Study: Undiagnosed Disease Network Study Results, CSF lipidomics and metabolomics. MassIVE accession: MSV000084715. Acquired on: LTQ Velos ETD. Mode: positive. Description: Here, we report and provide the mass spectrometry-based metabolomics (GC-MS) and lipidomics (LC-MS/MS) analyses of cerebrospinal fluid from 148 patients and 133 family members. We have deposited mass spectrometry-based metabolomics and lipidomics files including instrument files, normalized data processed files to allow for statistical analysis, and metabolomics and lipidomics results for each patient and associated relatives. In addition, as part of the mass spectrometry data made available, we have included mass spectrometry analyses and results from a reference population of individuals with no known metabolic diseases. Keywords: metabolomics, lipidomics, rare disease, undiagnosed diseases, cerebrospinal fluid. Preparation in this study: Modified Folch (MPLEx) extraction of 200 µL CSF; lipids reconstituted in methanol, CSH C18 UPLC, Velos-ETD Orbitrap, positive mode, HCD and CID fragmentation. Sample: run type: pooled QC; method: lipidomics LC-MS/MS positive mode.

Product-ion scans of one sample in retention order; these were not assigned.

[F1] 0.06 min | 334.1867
MZ;Int.
99.0726;19
101.0956;36
109.0993;20
111.0992;12
113.0944;20
115.1497;23
123.1622;15
149.0756;26
155.1174;12
157.0873;16
167.1795;17
169.0969;30
171.0994;42
257.2126;11
271.2159;12
299.2379;18
316.2050;27
317.0999;100

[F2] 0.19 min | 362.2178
MZ;Int.
97.0709;9
99.0362;13
101.0606;5
111.1459;7
115.0567;4
141.1294;5
157.0164;7
285.2528;6
288.1793;4
299.1479;7
301.2199;5
302.1647;6
303.1809;9
305.3601;6
319.1054;6
327.1707;17
344.1765;16
345.0775;100

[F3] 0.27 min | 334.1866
MZ;Int.
97.1035;27
99.0963;17
101.0431;19
109.1033;20
111.1381;14
113.0450;25
115.0197;22
123.1131;11
149.0302;24
157.1440;18
167.0868;18
169.1349;29
171.1369;26
204.1415;12
257.2093;9
299.1445;17
316.1260;26
317.1153;100

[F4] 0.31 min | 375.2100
MZ;Int.
169.1828;8
243.0480;7
270.2021;7
271.0973;8
278.0826;11
287.0967;11
299.2309;7
301.0170;8
303.1375;8
315.0134;22
316.9980;10
319.0567;27
329.2823;17
333.2446;9
339.1199;14
340.1455;13
357.1898;100
358.2207;48

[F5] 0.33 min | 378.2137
MZ;Int.
97.0652;73
99.0440;100
101.1349;31
113.0595;47
115.0754;43
123.0804;37
127.8764;33
131.0711;52
138.0904;31
245.0408;33
280.7655;26
280.7732;26
305.9186;31
345.6896;29
360.2156;42

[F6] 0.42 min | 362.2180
MZ;Int.
97.1123;6
99.0517;18
101.0382;6
111.1205;5
113.0605;13
115.1182;5
123.0151;6
157.0751;15
215.1341;4
232.0368;4
285.1076;7
299.2510;6
302.1776;8
305.1234;4
326.8010;9
344.2697;20
345.1507;100
346.0930;4

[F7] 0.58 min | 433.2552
MZ;Int.
123.0023;10
275.1517;18
289.1614;13
301.1453;11
313.1241;17
320.9524;27
322.8956;24
345.1518;31
358.9632;11
373.1249;43
374.3199;10
375.0356;26
387.2170;17
389.0418;13
397.0846;11
398.3736;15
415.1620;100
416.1849;85

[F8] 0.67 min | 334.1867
MZ;Int.
99.0860;21
101.0237;43
109.1167;21
111.0887;19
113.0376;28
115.1079;31
123.0307;18
141.0748;13
149.1000;18
157.0506;15
167.0686;29
169.1393;27
171.0564;47
204.1128;11
274.0939;12
299.2084;28
316.2268;28
317.1584;100

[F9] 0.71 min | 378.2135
MZ;Int.
99.0774;33
111.0616;21
113.1439;25
115.0628;17
123.0387;16
137.0040;9
139.0416;8
155.1760;12
157.0440;28
243.2477;9
248.2007;30
306.1743;11
318.1249;17
336.2109;8
342.3447;15
343.2067;25
360.1416;100
361.1460;98

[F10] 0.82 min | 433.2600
MZ;Int.
127.0719;12
141.0773;11
275.1953;12
289.1400;13
303.1156;10
319.0149;14
320.9474;25
322.8245;34
344.9962;13
359.2357;11
371.1137;13
373.0794;23
375.0664;19
387.3199;11
389.1283;18
398.1323;16
415.0817;100
416.2650;87

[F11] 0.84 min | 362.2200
MZ;Int.
99.0511;14
111.1293;4
113.1172;5
123.1608;6
140.9214;4
157.1888;11
275.1348;6
276.9847;5
281.1143;4
285.2290;10
299.1341;5
301.2012;4
303.0454;5
304.1404;4
321.0807;4
327.1630;17
344.1213;28
345.1506;100

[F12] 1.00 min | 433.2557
MZ;Int.
211.0759;12
247.2692;8
259.1244;8
275.2454;9
313.1997;8
321.0667;38
322.9467;20
345.2378;16
347.9888;9
373.0481;28
375.1561;25
387.2444;11
389.0767;27
391.1905;11
397.2121;20
398.3507;19
415.2367;100
416.2626;72

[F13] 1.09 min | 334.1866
MZ;Int.
97.0866;34
99.0583;23
101.1135;34
109.0228;27
111.0840;13
113.0916;28
115.0941;27
123.1505;15
141.0729;11
149.0788;17
155.0931;15
157.0994;18
167.1058;24
169.1509;31
171.1508;40
257.1712;18
299.1122;25
317.1745;100

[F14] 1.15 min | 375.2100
MZ;Int.
255.1800;10
263.2124;8
271.0427;14
287.2450;13
291.1716;11
314.2583;8
315.0178;30
317.2365;30
319.1712;20
329.2626;12
331.0945;19
333.2011;10
339.2620;14
340.1464;14
345.7032;14
347.1076;8
357.2047;100
358.2103;75

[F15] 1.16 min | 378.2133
MZ;Int.
97.0642;55
99.0439;100
111.0810;41
113.0601;39
118.9140;30
123.0807;51
141.0913;38
143.0901;32
160.0646;26
239.2188;32
303.1302;37
328.9270;28
341.0487;29
360.1824;38

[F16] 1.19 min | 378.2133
MZ;Int.
97.1290;9
99.1100;21
101.1000;15
113.0970;15
115.1281;14
123.1272;10
171.2097;8
248.2543;7
290.3287;8
297.0844;8
318.1478;11
320.2642;8
337.1164;12
342.3857;8
343.2507;12
360.2798;48
361.1794;59
378.2108;100

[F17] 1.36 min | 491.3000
MZ;Int.
343.4139;8
361.1839;11
371.1920;12
393.1268;9
403.1677;28
417.1451;10
428.1946;9
429.1486;9
431.0970;42
432.1378;11
433.1860;34
447.1206;25
455.1822;14
456.1582;16
463.0817;9
473.1948;100
474.2247;40
482.1711;9

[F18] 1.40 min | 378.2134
MZ;Int.
97.1300;39
99.1347;55
101.1329;29
111.0363;37
113.1413;24
115.0922;43
123.1505;29
141.1489;43
157.1997;26
248.2037;27
291.3482;22
315.1972;27
318.1267;68
320.1500;50
342.2513;23
343.2036;24
360.2300;100
361.1691;86

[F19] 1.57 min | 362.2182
MZ;Int.
99.0490;17
101.1161;9
113.0752;12
115.1339;8
141.1181;8
157.2025;13
211.1421;5
275.1595;5
277.0861;7
285.2337;12
299.2967;6
302.2597;8
303.0878;9
304.1542;7
327.2692;20
344.2591;24
345.1303;100
345.7316;5

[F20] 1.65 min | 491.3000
MZ;Int.
344.2231;11
361.1211;16
371.1313;15
379.1111;13
403.0838;37
406.9921;12
415.2838;12
427.8286;13
428.9133;16
431.0783;58
432.0765;15
433.0895;37
435.2667;13
447.1308;19
455.1905;12
456.2069;19
473.1034;100
474.1326;72

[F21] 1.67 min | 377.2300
MZ;Int.
215.2388;6
241.0687;9
247.2391;9
267.0235;6
289.1432;8
295.1464;8
296.1749;5
303.0294;6
317.0291;32
319.1069;23
331.3574;12
333.0966;11
335.3037;8
341.2976;15
342.2292;12
349.2088;10
359.1673;100
360.1375;25

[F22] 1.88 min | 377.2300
MZ;Int.
123.0325;7
163.0947;11
165.1729;6
169.1028;9
191.2354;11
281.1136;7
287.1540;6
289.1304;20
291.1397;7
316.9333;32
319.0298;14
331.1486;10
333.0309;12
334.7809;10
341.1870;17
342.1416;12
359.1495;100
360.2635;27

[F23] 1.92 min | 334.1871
MZ;Int.
97.0917;42
99.0994;19
101.0764;38
109.0619;17
111.0730;12
113.0934;24
115.1196;23
141.0756;15
149.1601;17
157.1285;16
166.9845;16
169.0939;23
171.1160;46
204.1042;14
257.1781;17
299.1575;23
316.2451;29
317.1136;100

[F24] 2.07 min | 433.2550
MZ;Int.
211.0711;6
275.1030;9
285.0509;10
289.2111;11
293.3042;7
303.2573;8
313.1271;11
320.8795;24
322.7079;19
345.1250;19
359.1765;7
373.0215;36
375.0475;23
388.9911;22
397.2316;11
398.1947;11
415.1445;100
416.2400;49

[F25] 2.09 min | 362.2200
MZ;Int.
97.0410;11
99.0412;14
101.0592;6
113.0358;14
115.1302;10
123.1099;5
141.1055;8
157.0958;14
299.0374;6
302.2006;11
302.9872;15
317.1743;6
318.3818;6
319.1082;6
327.1944;25
339.6744;7
344.0835;22
345.1506;100

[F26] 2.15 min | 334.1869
MZ;Int.
97.0839;21
99.1073;20
101.0628;31
111.0570;14
113.0302;29
115.0887;23
123.0544;9
131.0765;10
149.0946;17
157.1165;13
167.0482;12
169.0453;25
171.0891;33
299.1567;26
310.8366;10
316.1991;28
317.1329;78
325.2486;100

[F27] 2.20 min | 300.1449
MZ;Int.
167.0604;6
219.0779;12
223.0540;9
237.0174;35
243.0473;5
254.1404;7
258.2370;4
258.9267;4
264.2062;4
265.0976;5
268.9889;39
282.1308;28
283.0647;100
283.7078;5

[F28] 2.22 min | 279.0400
MZ;Int.
149.1102;1
153.1343;1
183.0094;46
197.0529;47
201.0038;64
205.0356;6
215.0173;81
228.9671;16
243.0169;21
246.9865;61
261.0136;100

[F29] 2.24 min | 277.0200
MZ;Int.
98.9843;3
117.0104;3
147.0212;7
151.0161;4
164.9212;1
165.0318;4
181.0268;18
195.0427;2
199.0374;100
213.0531;15
244.9984;95
259.0141;12

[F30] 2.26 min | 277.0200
MZ;Int.
181.0465;1
199.0198;73
213.0161;10
219.1058;1
244.9693;100
259.0061;10

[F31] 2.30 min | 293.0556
MZ;Int.
167.0702;1
197.0050;44
215.0512;99
228.9364;1
242.9693;13
261.0369;100
274.9833;60

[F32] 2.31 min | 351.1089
MZ;Int.
171.2133;31
210.2081;29
210.9979;16
218.2086;10
225.2529;16
238.7292;11
251.0204;10
275.1830;14
286.9960;13
291.0155;16
293.0403;55
295.1292;17
308.3301;16
319.0900;36
322.9936;9
332.2416;21
333.2572;100
334.3884;19

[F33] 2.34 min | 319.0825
MZ;Int.
177.1580;20
193.1446;15
217.9173;12
223.0517;18
241.0402;33
243.2003;56
259.0801;69
261.1363;30
273.2846;21
274.2852;43
275.1782;26
276.0675;30
277.1443;28
287.1906;42
296.8940;30
300.0803;42
301.2901;100
302.1783;27

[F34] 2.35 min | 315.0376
MZ;Int.
97.0954;3
136.0555;17
179.1317;2
187.2045;5
219.0286;5
255.1497;5
269.1862;6
282.9666;100
284.1210;3
296.1035;12
297.1442;21
298.1913;7

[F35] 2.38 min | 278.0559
MZ;Int.
198.9409;1
200.0669;9
218.1537;1
219.2225;1
220.1374;2
244.9851;2
246.0518;10
260.0702;7
261.0163;100

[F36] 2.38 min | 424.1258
MZ;Int.
90.1118;2
114.1473;2
132.0506;44
164.1997;2
210.1272;4
293.0246;6
311.2485;3
365.3102;1
366.2601;1
367.2231;1
368.1157;2
392.1570;4
403.0982;2
406.3429;7
407.3456;7
413.1351;1
415.3940;100
416.3804;5

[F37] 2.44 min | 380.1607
MZ;Int.
215.0540;6
260.8336;11
267.1277;6
273.1140;9
292.2450;6
293.0608;46
320.1822;5
321.0350;16
322.1514;12
324.2585;7
344.3025;5
348.2680;20
360.0187;5
361.2472;14
362.2643;41
363.2548;12
371.2098;100
371.8295;31

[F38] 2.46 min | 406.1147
MZ;Int.
114.0865;100
192.1552;1
293.0372;17
328.1460;1
373.2321;2
374.1604;3
397.8324;4
400.0565;2

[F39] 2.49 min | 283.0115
MZ;Int.
133.0328;99
177.1444;100
221.1345;7
239.1833;7
265.2531;23

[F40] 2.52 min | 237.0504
MZ;Int.
118.9904;10
122.1217;1
123.1284;3
124.0864;2
137.0123;1
139.1459;2
146.0904;2
163.2115;23
177.1103;5
179.1479;2
181.1000;1
194.1317;2
204.1471;3
205.0413;100
208.2107;1
219.1329;17

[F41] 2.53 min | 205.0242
MZ;Int.
92.9706;1
103.1222;1
111.0678;1
112.8716;1
131.1465;34
134.0942;3
142.9737;2
145.0646;8
147.1287;7
149.0700;21
160.1516;18
163.1628;28
172.1594;43
173.1028;20
177.2246;6
188.0690;24
205.0215;100

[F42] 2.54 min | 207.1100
MZ;Int.
58.9598;10
133.0669;10
134.9826;8
146.1734;9
161.1962;14
163.0602;10
165.0711;86
175.1042;12
179.0247;6
189.2449;100
190.1706;14

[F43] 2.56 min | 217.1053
MZ;Int.
71.0475;12
83.0280;11
117.0238;18
119.1497;30
121.0769;38
125.1070;7
129.0030;8
137.1303;8
153.0422;8
155.0476;77
157.1933;33
158.0376;7
173.1588;66
185.2155;16
186.9867;15
189.0461;12
199.1628;100
200.1295;20

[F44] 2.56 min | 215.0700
MZ;Int.
97.0049;100
119.0707;43
150.0895;52

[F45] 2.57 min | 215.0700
MZ;Int.
71.0452;6
83.0562;18
97.0076;9
101.0768;26
119.0438;100
137.0807;2
150.1742;1
165.1225;12
183.1595;5
185.0609;2
197.0807;3

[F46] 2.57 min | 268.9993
MZ;Int.
104.9924;100
186.9960;16
193.1317;9
194.1355;1
268.9959;2

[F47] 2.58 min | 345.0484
MZ;Int.
104.9924;10
118.9875;1
127.0157;3
148.9978;5
180.9790;1
189.0288;1
219.0399;5
227.0686;4
249.0508;6
262.9824;7
267.0616;2
269.1566;1
302.0257;1
313.0221;12
313.1697;1
345.0486;100

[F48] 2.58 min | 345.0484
MZ;Int.
181.0659;3
213.1362;3
242.9134;3
249.0494;3
262.9646;89
270.2781;5
271.2304;5
285.0605;9
287.2826;3
301.0316;4
302.1000;11
303.1197;4
312.3889;8
313.0512;60
326.3493;4
327.2178;70
328.1750;100

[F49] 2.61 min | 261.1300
MZ;Int.
117.0102;1
147.0213;1
165.0316;3
183.0422;21
225.0965;1
229.0032;19
243.0188;1
261.1314;100

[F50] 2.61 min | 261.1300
MZ;Int.
165.0352;4
183.0540;96
225.1639;2
228.9654;100
230.0768;1
243.0595;2

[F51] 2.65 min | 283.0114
MZ;Int.
89.0925;49
133.1784;100
150.1361;5
177.1686;96
195.2260;28
207.1140;6
208.1334;9
209.1629;11
221.1401;13
223.1973;12
237.1417;5
239.1381;9
249.1952;5
250.1303;7
265.1442;41
266.2810;10

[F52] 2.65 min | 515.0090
MZ;Int.
104.9924;33
186.9959;100
268.9992;49

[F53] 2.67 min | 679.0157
MZ;Int.
104.9923;11
186.9958;48
268.9991;100
351.0022;1

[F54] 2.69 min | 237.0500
MZ;Int.
116.0801;1
118.9959;7
122.1563;2
123.1273;2
146.1591;5
151.1750;1
163.1435;26
177.1306;4
179.1568;3
191.2466;3
194.1938;1
195.1754;1
205.1086;100
205.7582;1
209.2148;1
218.1536;1
219.2265;9
220.2446;1

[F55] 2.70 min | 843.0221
MZ;Int.
514.9470;16
596.9423;4
677.1670;1
678.3702;12
678.9855;100
760.9221;45

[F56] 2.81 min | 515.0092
MZ;Int.
104.9924;33
128.9535;1
186.9958;100
268.9992;48

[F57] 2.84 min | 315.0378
MZ;Int.
138.0971;10
155.0664;14
170.0572;13
187.1577;19
213.0827;9
233.0916;12
251.1920;10
255.0731;29
256.1846;10
269.2091;27
271.1054;16
273.2014;13
279.1985;21
283.0252;100
287.2671;10
296.2491;19
297.2648;90
298.2753;14

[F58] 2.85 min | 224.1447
MZ;Int.
136.1063;3
137.1126;6
163.0950;11
163.1173;5
164.1012;33
164.1235;9
165.1076;10
173.0792;1
174.0856;2
205.1058;34
206.1118;100
207.1181;33

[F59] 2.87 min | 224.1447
MZ;Int.
205.1723;36
206.1266;100
207.0902;36

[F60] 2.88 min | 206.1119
MZ;Int.
148.0749;4
163.1289;12
164.1362;100
174.1178;3
206.1138;9

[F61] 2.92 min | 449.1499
MZ;Int.
128.9537;1
147.1179;1
163.0158;1
260.9932;9
337.0248;55
393.0875;100
449.1479;15

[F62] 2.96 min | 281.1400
MZ;Int.
133.0843;2
135.0808;6
163.0949;3
164.1011;3
173.0793;2
173.1326;2
174.0857;2
185.0966;6
188.0902;7
189.0966;7
204.0995;2
205.1057;18
206.1118;21
220.1167;44
221.1227;100
248.1115;5
249.1178;12
281.1398;5

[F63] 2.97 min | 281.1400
MZ;Int.
135.0658;2
147.1872;1
173.1463;2
185.1155;6
204.1463;2
205.1276;18
206.1177;16
220.1120;9
221.1320;17
239.1991;1
248.1405;46
249.1130;100
263.1375;5

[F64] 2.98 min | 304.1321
MZ;Int.
207.1185;1
243.1434;1
244.1491;1
261.1287;1
274.1358;1
275.1438;1
288.1513;2
304.1323;100

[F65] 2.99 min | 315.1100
MZ;Int.
118.9870;18
121.0650;28
132.1778;11
165.1614;11
187.1118;36
189.0296;15
213.1266;13
219.0402;43
227.1472;15
255.1132;30
255.1590;37
269.1917;23
279.1411;22
283.0108;100
283.1087;38
297.1503;54
297.1859;53
315.1136;22

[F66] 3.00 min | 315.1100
MZ;Int.
165.0432;7
181.1885;7
183.1473;8
187.1149;16
209.2369;10
216.1960;8
217.1878;14
227.2413;11
255.1256;40
256.2229;10
269.2004;15
271.2459;7
273.1878;7
279.2808;11
283.1596;31
287.2173;10
297.1518;100
298.0680;7

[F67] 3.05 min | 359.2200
MZ;Int.
135.1555;8
149.1369;5
161.1098;11
185.1298;19
187.1426;7
263.1457;5
279.2064;7
281.2070;92
293.2313;17
294.1893;3
299.2030;9
304.2357;4
305.2200;41
311.2128;4
322.2731;9
323.2205;47
340.2723;12
341.2341;100

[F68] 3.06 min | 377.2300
MZ;Int.
281.2358;15
289.2045;2
293.2150;2
303.2141;2
305.2336;4
307.2942;2
317.1898;4
319.2107;4
321.0400;4
323.1695;8
331.2738;2
334.2673;2
335.1267;3
341.1555;25
342.1563;2
345.1857;6
359.1789;100
360.2383;8

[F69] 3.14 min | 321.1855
MZ;Int.
161.1746;9
185.0682;5
199.0662;3
211.1533;6
213.1239;5
225.1060;5
237.0821;4
251.1155;6
261.1568;4
263.1516;8
265.2213;3
275.3284;4
277.1911;17
279.1892;14
291.2217;7
293.1634;37
303.1613;85
321.1865;100

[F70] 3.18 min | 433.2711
MZ;Int.
271.1304;10
289.1070;12
320.8976;57
322.9228;15
347.9937;15
351.3125;10
359.2666;15
373.1530;41
375.2020;25
377.0829;94
382.7813;10
388.2918;12
397.2255;15
398.3815;13
401.2504;32
405.2741;11
415.2068;100
416.1503;76

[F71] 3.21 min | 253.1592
MZ;Int.
111.1182;4
123.1277;12
137.1638;3
145.1024;4
151.1769;3
169.1600;3
175.1140;6
179.1358;5
193.1924;12
195.1857;12
197.1414;4
207.1874;12
211.1302;19
217.2409;23
221.1662;4
225.2664;6
235.1752;100
236.2953;6

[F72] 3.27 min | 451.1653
MZ;Int.
331.0966;4
339.0888;1
369.1977;1
377.0486;2
387.1467;54
391.2479;1
395.0512;100
395.6724;3
433.0941;47
433.8779;1

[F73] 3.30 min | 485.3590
MZ;Int.
102.0785;18
123.1625;2
128.0670;3
184.1362;38
302.1826;100
302.8522;4
345.2762;1
384.2839;1
385.2722;10
405.2704;11
424.3322;10
425.2838;2
427.3132;1
429.0681;3
467.3138;5

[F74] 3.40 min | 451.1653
MZ;Int.
331.1452;4
338.9956;1
377.0320;2
387.1904;55
395.0926;100
433.1140;45
